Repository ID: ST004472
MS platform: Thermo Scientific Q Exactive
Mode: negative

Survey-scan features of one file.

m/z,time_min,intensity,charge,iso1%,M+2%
660.548,2.76,3.6e5,-,-,-
97.948,2.76,3.4e5,-,-,-
172.991,2.76,3.1e5,-,-,-
100.737,2.76,2.8e5,-,-,-
669.162,2.76,2.7e5,-,-,-
423.685,2.76,1.9e5,-,-,-
309.051,2.76,1.3e5,-,-,-
249.995,2.76,1.2e5,-,-,-
599.245,2.76,9.9e4,-,-,-
258.116,2.76,7.5e5,1,10,-
496.272,2.76,6.8e5,-,-,-
339.199,2.76,6.2e5,-,-,-
188.075,2.76,6.1e5,-,-,-
297.614,2.76,5.0e5,-,-,-
450.206,2.76,3.4e5,-,-,-
287.611,2.76,2.9e5,-,-,-
315.253,2.76,2.8e5,-,-,-
243.991,2.76,2.7e5,-,-,-
524.277,2.76,2.5e5,-,-,-
715.607,2.76,2.4e5,-,-,-
370.170,2.76,2.3e5,-,-,-
349.166,2.76,2.1e5,-,-,-
312.127,2.76,2.0e5,-,-,-
264.008,2.76,1.3e5,-,-,-
117.928,2.76,1.1e5,-,-,-
264.636,2.77,6.8e5,2,35,-
111.979,2.77,6.6e5,-,-,-
373.258,2.77,6.0e5,-,-,-
217.042,2.77,4.8e5,-,-,-
312.171,2.77,3.8e5,-,-,-
298.246,2.77,3.3e5,-,-,-
511.362,2.77,2.9e5,-,-,-
110.024,2.77,2.7e5,-,-,-
579.389,2.77,2.6e5,-,-,-
497.348,2.77,2.6e5,-,-,-
99.925,2.77,2.3e5,-,-,-
479.238,2.77,2.3e5,-,-,-
357.206,2.77,2.1e5,-,-,-
260.082,2.77,2.1e5,-,-,-
79.957,2.77,7.7e5,-,-,-
666.534,2.77,6.1e5,-,-,-
297.153,2.77,5.8e5,-,-,-
429.195,2.77,4.8e5,-,-,-
865.500,2.77,4.2e5,1,54,-
130.944,2.77,4.1e5,-,-,-
480.307,2.77,3.8e5,-,-,-
769.501,2.77,3.3e5,1,43,-
167.034,2.77,3.1e5,-,-,-
265.147,2.77,2.3e5,-,-,-
270.116,2.77,2.1e5,-,-,-
97.450,2.77,2.0e5,-,-,-
503.207,2.78,7.2e5,-,-,-
372.274,2.78,6.7e5,1,37,-
412.343,2.78,6.4e5,-,-,-
585.509,2.78,5.4e5,-,-,-
267.090,2.78,4.8e5,-,-,-
161.009,2.78,4.4e5,-,-,-
410.221,2.78,4.2e5,-,-,-
76.970,2.78,2.7e5,-,-,-
140.986,2.78,2.6e5,-,-,-
305.023,2.78,2.3e5,-,-,-
330.138,2.78,2.3e5,-,-,-
321.170,2.78,2.2e5,-,-,-
391.049,2.78,2.0e5,-,-,-
154.014,2.78,7.6e5,-,-,-
659.546,2.78,7.4e5,-,-,-
376.269,2.78,6.5e5,-,-,-
190.014,2.78,6.3e5,-,-,-
479.337,2.78,5.1e5,1,41,-
433.306,2.78,3.0e5,-,-,-
352.321,2.78,2.8e5,-,-,-
415.138,2.78,2.5e5,-,-,-
288.619,2.78,2.4e5,-,-,-
285.206,2.78,2.4e5,-,-,-
347.243,2.78,2.1e5,-,-,-
540.298,2.78,1.0e5,-,-,-
96.960,2.79,6.5e5,-,-,-
223.134,2.79,4.1e5,-,-,-
421.298,2.79,2.9e5,-,-,-
261.070,2.79,2.4e5,-,-,-
137.024,2.79,2.0e5,-,-,-
337.215,2.79,1.9e5,-,-,-
509.121,2.79,1.8e5,-,-,-
111.979,2.79,6.9e5,-,-,-
330.193,2.79,5.1e5,-,-,-
255.361,2.79,4.8e5,-,-,-
82.954,2.79,3.7e5,-,-,-
256.101,2.79,3.4e5,-,-,-
416.300,2.79,3.0e5,-,-,-
468.159,2.79,2.6e5,-,-,-
428.337,2.79,2.5e5,-,-,-
315.057,2.79,2.0e5,-,-,-
391.544,2.79,1.9e5,-,-,-
80.940,2.79,1.1e5,-,-,-
407.257,2.80,7.4e5,1,35,40
201.113,2.80,2.2e5,-,-,-
195.138,2.80,2.0e5,-,-,-
112.980,2.80,5.8e5,-,-,-
586.512,2.80,2.2e5,-,-,-
349.203,2.80,2.0e5,-,-,-
255.044,2.80,1.9e5,-,-,-
100.933,2.80,1.7e5,-,-,-
111.013,2.81,5.7e5,-,-,-
743.472,2.81,5.1e5,-,-,-
183.066,2.81,3.9e5,-,-,-
184.025,2.81,3.8e5,-,-,-
361.042,2.81,2.8e5,-,-,-
457.185,2.81,2.5e5,-,-,-
80.965,2.81,2.4e5,-,-,-
246.007,2.81,1.7e5,-,-,-
371.065,2.81,1.5e5,-,-,-
417.586,2.81,5.6e5,1,28,-
451.205,2.81,3.0e5,-,-,-
96.045,2.81,2.4e5,-,-,-
271.075,2.81,2.1e5,-,-,-
145.050,2.81,2.0e5,-,-,-
287.611,2.81,1.9e5,-,-,-
136.991,2.81,1.1e5,-,-,-
129.092,2.82,7.7e5,-,-,-
488.247,2.82,7.6e5,1,42,-
140.035,2.82,4.8e5,-,-,-
122.975,2.82,4.0e5,-,-,-
93.034,2.82,3.7e5,-,-,-
519.201,2.82,3.5e5,-,-,-
435.239,2.82,2.7e5,-,-,-
433.224,2.82,2.2e5,-,-,-
361.475,2.82,2.1e5,-,-,-
165.055,2.82,2.0e5,-,-,-
359.206,2.82,2.0e5,-,-,-
436.272,2.82,1.8e5,-,-,-
116.050,2.82,1.8e5,-,-,-
493.121,2.82,1.8e5,-,-,-
827.400,2.82,1.6e5,-,-,-
309.101,2.82,1.5e5,-,-,-
311.186,2.82,1.5e5,-,-,-
430.195,2.82,1.5e5,-,-,-
409.271,2.82,3.7e5,-,-,-
453.203,2.82,3.2e5,-,-,-
260.034,2.82,2.5e5,-,-,-
771.504,2.82,2.5e5,-,-,-
744.475,2.82,2.3e5,-,-,-
459.201,2.82,2.3e5,-,-,-
337.167,2.82,2.2e5,-,-,-
277.155,2.82,2.2e5,-,-,-
473.550,2.82,2.0e5,-,-,-
393.227,2.82,1.6e5,-,-,-
122.032,2.83,7.8e5,-,-,-
79.957,2.83,6.6e5,-,-,-
153.981,2.83,5.5e5,-,-,-
461.347,2.83,5.3e5,1,27,-
478.226,2.83,4.0e5,1,42,-
137.986,2.83,2.9e5,-,-,-
108.021,2.83,2.4e5,-,-,-
505.186,2.83,2.2e5,-,-,-
472.891,2.83,1.9e5,-,-,-
803.494,2.83,1.8e5,1,51,-
241.217,2.83,1.8e5,-,-,-
535.232,2.83,1.8e5,-,-,-
133.066,2.83,1.6e5,-,-,-
265.146,2.83,1.6e5,-,-,-
495.120,2.83,1.6e5,-,-,-
282.251,2.83,1.6e5,-,-,-
455.315,2.83,1.5e5,-,-,-
258.991,2.83,1.5e5,-,-,-
314.122,2.83,1.3e5,-,-,-
504.337,2.83,1.3e5,-,-,-
113.024,2.83,1.3e5,-,-,-
110.937,2.83,7.2e5,-,-,-
265.074,2.83,5.4e5,-,-,-
115.040,2.83,4.4e5,-,-,-
175.024,2.83,3.4e5,-,-,-
283.155,2.83,2.8e5,-,-,-
577.373,2.83,2.4e5,-,-,-
473.542,2.83,1.9e5,-,-,-
476.191,2.83,1.3e5,-,-,-
409.223,2.83,1.3e5,-,-,-
149.060,2.84,2.3e5,-,-,-
492.278,2.84,2.0e5,-,-,-
436.291,2.84,1.7e5,-,-,-
455.220,2.84,1.6e5,-,-,-
269.212,2.84,1.6e5,-,-,-
542.314,2.84,1.4e5,-,-,-
239.128,2.84,1.4e5,-,-,-
171.056,2.84,1.2e5,-,-,-
299.259,2.84,4.1e5,-,-,-
453.221,2.84,1.9e5,-,-,-
170.996,2.84,1.8e5,-,-,-
280.236,2.84,1.5e5,-,-,-
118.030,2.84,1.5e5,-,-,-
141.092,2.84,1.2e5,-,-,-
374.299,2.84,1.1e5,-,-,-
97.029,2.84,9.8e4,-,-,-
174.059,2.85,6.3e5,-,-,-
119.976,2.85,5.3e5,-,-,-
404.273,2.85,2.5e5,-,-,-
155.071,2.85,1.6e5,-,-,-
281.139,2.85,1.4e5,-,-,-
249.149,2.85,1.3e5,-,-,-
172.957,2.85,9.8e4,-,-,-
307.007,2.85,2.5e5,-,-,-
